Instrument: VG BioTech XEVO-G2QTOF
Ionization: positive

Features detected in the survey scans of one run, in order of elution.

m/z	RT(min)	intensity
527.620	3.74	2.4e2
425.166	3.75	2.2e2
432.263	3.75	2.0e2
401.161	3.75	1.8e2
629.166	3.75	1.5e2
365.139	3.75	3.5e2
202.948	3.75	1.9e2
550.183	3.75	1.5e2
182.990	3.75	1.4e2
151.111	3.75	1.3e2
189.125	3.78	4.0e2
107.086	3.78	3.5e2
191.143	3.78	2.2e2
519.140	3.78	1.2e2
153.126	3.81	1.7e2
135.117	3.81	1.5e2
113.961	3.81	1.3e2
164.068	3.81	1.2e2
283.060	3.82	2.3e2
934.278	3.82	1.7e2
325.059	3.82	1.3e2
651.227	3.83	2.3e2
372.216	3.83	2.1e2
183.101	3.83	1.8e2
371.154	3.83	1.3e2
149.930	3.83	1.3e2
164.040	3.83	1.1e2
645.191	3.84	3.7e2
322.149	3.84	1.4e2
186.956	3.85	1.9e2
135.113	3.85	1.6e2
678.212	3.85	1.4e2
604.254	3.86	1.9e2
371.139	3.86	1.6e2
607.147	3.86	1.2e2
432.262	3.87	4.0e2
857.359	3.87	2.4e2
301.624	3.87	1.8e2
130.969	3.87	1.7e2
161.131	3.87	1.6e2
855.331	3.87	1.2e2
916.266	3.88	3.6e2
709.188	3.88	1.5e2
110.019	3.89	3.3e2
581.197	3.89	2.6e2
123.078	3.89	2.3e2
429.174	3.89	1.5e2
633.234	3.92	3.7e2
476.190	3.92	3.6e2
624.265	3.92	2.8e2
208.133	3.92	2.8e2
369.123	3.92	2.5e2
628.171	3.92	2.5e2
197.121	3.92	1.7e2
325.053	3.92	1.6e2
169.980	3.92	1.5e2
407.081	3.92	1.5e2
342.211	3.93	1.2e2
149.132	3.95	2.5e2
768.331	3.95	1.8e2
586.177	3.95	1.5e2
563.157	3.95	1.5e2
315.146	3.96	2.0e2
181.120	3.96	1.8e2
89.507	3.96	1.7e2
588.256	3.96	1.3e2
223.133	3.96	1.2e2
571.215	3.97	3.7e2
235.139	3.97	1.3e2
164.040	3.97	1.3e2
711.293	3.97	2.6e2
251.135	3.97	1.6e2
171.992	3.98	1.7e2
141.091	3.98	1.2e2
182.985	3.99	3.0e2
612.175	3.99	3.0e2
632.202	3.99	2.4e2
128.950	3.99	2.1e2
141.959	3.99	1.4e2
209.119	3.99	1.3e2
330.133	3.99	2.0e2
179.104	3.99	1.9e2
544.163	3.99	1.8e2
489.187	3.99	1.6e2
433.105	4.00	3.8e2
224.166	4.00	2.4e2
206.082	4.00	1.4e2
534.273	4.00	2.8e2
489.167	4.00	1.6e2
650.244	4.00	1.6e2
155.107	4.00	1.5e2
348.199	4.00	1.4e2
633.246	4.00	1.2e2
130.963	4.01	2.9e2
836.293	4.01	2.9e2
345.153	4.01	2.0e2
181.123	4.01	2.0e2
135.116	4.01	1.5e2
916.242	4.01	1.4e2
629.151	4.01	1.2e2
857.355	4.02	2.5e2
533.131	4.02	1.4e2
857.334	4.02	2.7e2
154.991	4.02	1.5e2
599.201	4.02	1.4e2
167.106	4.02	1.3e2
677.285	4.02	1.2e2
355.099	4.03	3.9e2
652.246	4.03	3.2e2
855.344	4.03	1.6e2
129.126	4.03	1.5e2
595.169	4.03	1.5e2
186.957	4.03	2.2e2
322.153	4.03	1.7e2
427.172	4.03	1.6e2
579.205	4.03	1.5e2
903.248	4.03	1.3e2
855.290	4.03	1.1e2
111.021	4.04	4.1e2
227.164	4.04	3.2e2
177.055	4.04	2.1e2
110.022	4.04	2.1e2
112.018	4.06	2.1e2
223.135	4.06	1.8e2
450.102	4.06	1.2e2
572.270	4.06	1.2e2
153.092	4.08	1.1e2
434.275	4.09	3.7e2
137.096	4.09	3.5e2
211.165	4.09	2.3e2
371.216	4.09	2.1e2
606.260	4.09	1.6e2
347.123	4.09	1.4e2
837.313	4.09	1.4e2
169.974	4.09	1.2e2
452.130	4.11	3.1e2
578.314	4.13	3.5e2
292.149	4.13	1.5e2
141.956	4.13	1.4e2
171.149	4.13	1.1e2
448.101	4.14	3.6e2
274.144	4.14	2.4e2
666.219	4.15	3.2e2
175.145	4.15	2.2e2
175.149	4.16	3.9e2
839.312	4.16	2.7e2
643.163	4.17	3.4e2
821.280	4.17	2.0e2
158.002	4.17	1.6e2
476.201	4.17	1.5e2
442.223	4.17	1.3e2
672.165	4.20	1.9e2
671.153	4.20	1.8e2
154.988	4.20	1.6e2
328.155	4.21	2.0e2
653.138	4.21	1.6e2
141.959	4.21	1.4e2
355.107	4.21	2.1e2
841.354	4.21	1.7e2
167.107	4.21	1.4e2
189.129	4.21	1.2e2
653.167	4.21	1.1e2
565.206	4.21	1.1e2
169.978	4.22	2.5e2
205.122	4.22	1.9e2
549.176	4.22	1.5e2
839.350	4.22	1.1e2
225.147	4.23	2.7e2
301.038	4.23	2.5e2
127.036	4.23	1.7e2
553.104	4.24	2.3e2
112.020	4.24	1.6e2
527.187	4.24	1.3e2
154.990	4.24	1.2e2
620.256	4.24	1.1e2
414.234	4.25	3.6e2
625.172	4.25	3.1e2
304.052	4.25	2.2e2
705.235	4.25	1.4e2
235.132	4.25	1.3e2
451.121	4.26	3.4e2
301.033	4.26	3.1e2
207.140	4.26	3.0e2
109.101	4.26	1.9e2
182.985	4.26	1.7e2
295.099	4.26	1.6e2
211.132	4.26	1.3e2
636.264	4.26	1.2e2
125.094	4.27	1.4e2
245.094	4.28	2.4e2
251.124	4.28	2.0e2
741.399	4.29	2.9e2
547.211	4.29	2.4e2
181.122	4.29	1.8e2
215.103	4.29	1.8e2
493.189	4.30	2.3e2
255.156	4.30	2.2e2
165.126	4.30	1.1e2
153.127	4.34	1.8e2
484.195	4.34	4.1e2
650.230	4.34	2.9e2
637.164	4.34	2.5e2
401.160	4.34	2.2e2
207.137	4.34	1.6e2
179.106	4.34	1.2e2
636.248	4.35	2.4e2
171.991	4.35	1.4e2
637.242	4.35	1.2e2
163.146	4.37	1.9e2
130.963	4.37	1.8e2
413.183	4.37	1.6e2
225.593	4.38	2.3e2
135.083	4.38	2.2e2
582.197	4.38	2.0e2
535.210	4.38	1.8e2
599.211	4.40	1.7e2
705.237	4.40	1.4e2
269.138	4.40	1.4e2
501.189	4.40	1.4e2
469.146	4.42	2.0e2
590.273	4.42	1.9e2
188.958	4.42	1.4e2
745.135	4.43	3.0e2
499.198	4.43	2.9e2
147.116	4.43	1.9e2
130.965	4.46	3.3e2
141.092	4.46	3.0e2
251.128	4.46	2.5e2
169.974	4.46	2.2e2
744.943	4.46	1.7e2
606.283	4.46	1.5e2
512.202	4.46	1.4e2
223.128	4.46	1.1e2
583.211	4.47	2.9e2
509.174	4.47	1.2e2
389.151	4.48	1.6e2
149.046	4.48	1.6e2
821.309	4.48	1.5e2
588.275	4.49	2.2e2
294.637	4.49	2.0e2
184.986	4.50	2.1e2
102.033	4.50	1.3e2
393.186	4.53	3.5e2
595.311	4.53	2.2e2
217.608	4.53	2.0e2
163.150	4.53	1.9e2
425.122	4.53	1.8e2
107.085	4.53	1.4e2
660.236	4.53	1.3e2
660.259	4.54	1.7e2
625.163	4.54	1.6e2
777.241	4.56	3.7e2
757.191	4.56	3.6e2
135.114	4.56	2.3e2
207.138	4.56	2.0e2
225.147	4.56	1.5e2
651.213	4.56	1.3e2
153.089	4.56	1.2e2
253.147	4.57	3.2e2
301.072	4.57	3.1e2
665.380	4.57	1.8e2
634.232	4.60	1.1e2
182.983	4.61	1.6e2
171.991	4.61	1.2e2
253.137	4.61	1.1e2
233.155	4.61	1.2e2
287.058	4.62	2.3e2
608.285	4.62	1.9e2
113.965	4.62	1.1e2
563.191	4.62	2.2e2
159.067	4.63	2.4e2
355.112	4.63	1.6e2
158.004	4.63	1.5e2
235.131	4.63	1.3e2
389.154	4.63	1.2e2
355.100	4.63	2.5e2
142.121	4.63	1.6e2
233.115	4.63	3.1e2
423.104	4.64	3.5e2
777.244	4.64	3.5e2
665.370	4.64	2.1e2
215.109	4.64	2.0e2
205.124	4.64	1.9e2
167.142	4.64	1.2e2
646.264	4.64	1.1e2
430.213	4.64	1.1e2
251.128	4.65	2.4e2
629.149	4.65	2.4e2
251.164	4.65	2.1e2
588.263	4.65	2.0e2
778.257	4.65	1.7e2
139.986	4.65	1.4e2
505.198	4.65	1.2e2
581.201	4.66	2.4e2
563.202	4.66	2.1e2
509.183	4.66	1.2e2
190.958	4.66	1.1e2
649.200	4.67	4.0e2
163.039	4.67	3.0e2
635.230	4.67	2.1e2
158.000	4.67	1.4e2
112.017	4.67	3.6e2
665.391	4.67	1.8e2
183.135	4.67	1.3e2
188.953	4.67	1.2e2
225.147	4.69	1.2e2
609.166	4.70	1.8e2
221.153	4.70	1.8e2
642.237	4.70	1.2e2
606.269	4.70	2.4e2
433.119	4.70	2.1e2
539.338	4.71	3.6e2
173.151	4.71	3.3e2
514.295	4.71	2.6e2
130.963	4.71	2.2e2
192.145	4.71	1.3e2
199.990	4.71	1.2e2
514.280	4.71	3.1e2
636.249	4.71	2.2e2
644.181	4.71	1.9e2
377.291	4.71	1.4e2
625.155	4.72	2.4e2
427.234	4.72	1.6e2
836.298	4.72	1.4e2
193.160	4.72	1.4e2
835.286	4.72	1.3e2
664.210	4.72	1.3e2
175.148	4.72	4.0e2
620.245	4.72	2.0e2
133.098	4.72	1.5e2
181.119	4.72	1.2e2
643.185	4.73	3.2e2
169.973	4.73	2.3e2
546.200	4.73	2.3e2
625.177	4.73	1.7e2
184.983	4.73	1.7e2
125.096	4.73	1.5e2
417.157	4.73	1.4e2
529.201	4.73	1.3e2
563.185	4.75	1.9e2
527.206	4.75	1.7e2
705.239	4.76	3.6e2
439.195	4.76	3.5e2
209.154	4.76	3.4e2
143.108	4.76	1.4e2
595.185	4.76	1.3e2
502.261	4.76	1.3e2
692.238	4.76	1.1e2
112.019	4.76	2.1e2
566.198	4.76	1.9e2
631.200	4.76	1.1e2
635.231	4.77	1.9e2
620.264	4.77	1.9e2
853.316	4.77	1.2e2
427.160	4.78	2.6e2
237.148	4.78	1.9e2
509.171	4.78	1.7e2
154.989	4.79	1.6e2
566.219	4.80	3.2e2
663.234	4.80	1.6e2
359.146	4.80	1.6e2
621.250	4.80	1.1e2
661.256	4.80	3.1e2
778.249	4.80	1.1e2
147.930	4.83	1.4e2
102.033	4.83	1.4e2
604.274	4.83	1.4e2
810.336	4.84	4.0e2
691.216	4.84	3.5e2
691.243	4.84	3.2e2
182.988	4.84	2.3e2
186.957	4.84	2.1e2
191.147	4.84	2.1e2
211.134	4.84	1.7e2
245.115	4.85	2.0e2
495.164	4.85	1.6e2
355.098	4.85	1.3e2
207.157	4.86	3.7e2
195.138	4.86	2.4e2
630.211	4.86	1.8e2
171.993	4.86	1.7e2
543.771	4.86	1.6e2
707.289	4.86	1.5e2
207.165	4.86	1.1e2
155.105	4.87	1.1e2
207.063	4.90	3.8e2
163.040	4.90	2.5e2
484.212	4.90	1.6e2
428.203	4.90	1.5e2
577.307	4.90	1.3e2
584.401	4.90	1.2e2
561.172	4.90	1.1e2
253.141	4.90	1.1e2
689.243	4.91	2.5e2
360.279	4.91	1.9e2
611.170	4.91	1.7e2
593.166	4.91	1.3e2
341.269	4.91	1.2e2
521.335	4.92	1.6e2
505.198	4.92	1.4e2
